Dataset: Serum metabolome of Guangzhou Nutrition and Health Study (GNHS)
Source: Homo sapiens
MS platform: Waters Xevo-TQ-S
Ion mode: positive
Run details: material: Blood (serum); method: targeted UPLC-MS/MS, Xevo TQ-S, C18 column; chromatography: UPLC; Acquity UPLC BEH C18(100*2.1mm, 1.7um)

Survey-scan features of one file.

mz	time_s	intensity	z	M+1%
254.000	302	6.9e4	-	-
381.200	303	5.4e5	-	-
265.000	303	1.0e4	-	-
259.000	306	7.6e3	-	-
546.200	307	1.3e5	-	-
222.000	309	3.7e4	-	-
131.900	310	9.7e3	-	-
228.000	310	1.4e4	-	-
265.000	311	8.3e3	-	-
381.200	312	8.1e5	-	-
222.000	316	3.4e4	-	-
247.000	316	6.0e3	-	-
560.200	317	2.4e4	-	-
546.200	317	6.1e4	-	-
384.200	318	1.2e7	-	-
381.200	319	4.1e4	-	-
259.000	319	1.0e4	-	-
265.000	319	4.9e3	-	-
254.000	319	5.4e5	-	-
228.000	319	7.9e3	-	-
131.900	322	6.9e3	-	-
228.000	323	1.1e4	-	-
343.100	325	9.1e3	-	-
265.000	326	6.7e3	-	-
546.200	327	3.7e3	-	-
131.900	328	1.3e4	-	-
222.000	328	2.0e4	-	-
265.000	329	1.1e4	-	-
259.000	330	2.0e4	-	-
381.200	330	4.3e3	-	-
560.200	331	5.6e4	-	-
131.900	331	1.0e4	-	-
384.200	334	9.0e3	-	-
131.900	335	5.4e3	-	-
260.000	337	1.2e5	-	-
446.200	337	2.5e4	-	-
315.100	339	4.2e5	-	-
259.000	339	1.9e5	-	-
384.200	339	5.9e3	-	-
228.000	340	7.7e3	-	-
405.100	340	4.2e5	-	-
228.000	343	7.7e3	-	-
384.200	343	7.9e3	-	-
259.000	344	4.2e4	-	-
265.000	345	1.6e4	-	-
287.800	347	1.9e4	-	-
228.000	349	9.5e3	-	-
131.900	351	8.8e3	-	-
222.000	353	2.5e4	-	-
228.000	354	4.8e3	-	-
259.000	356	9.6e3	-	-
131.900	357	1.5e4	-	-
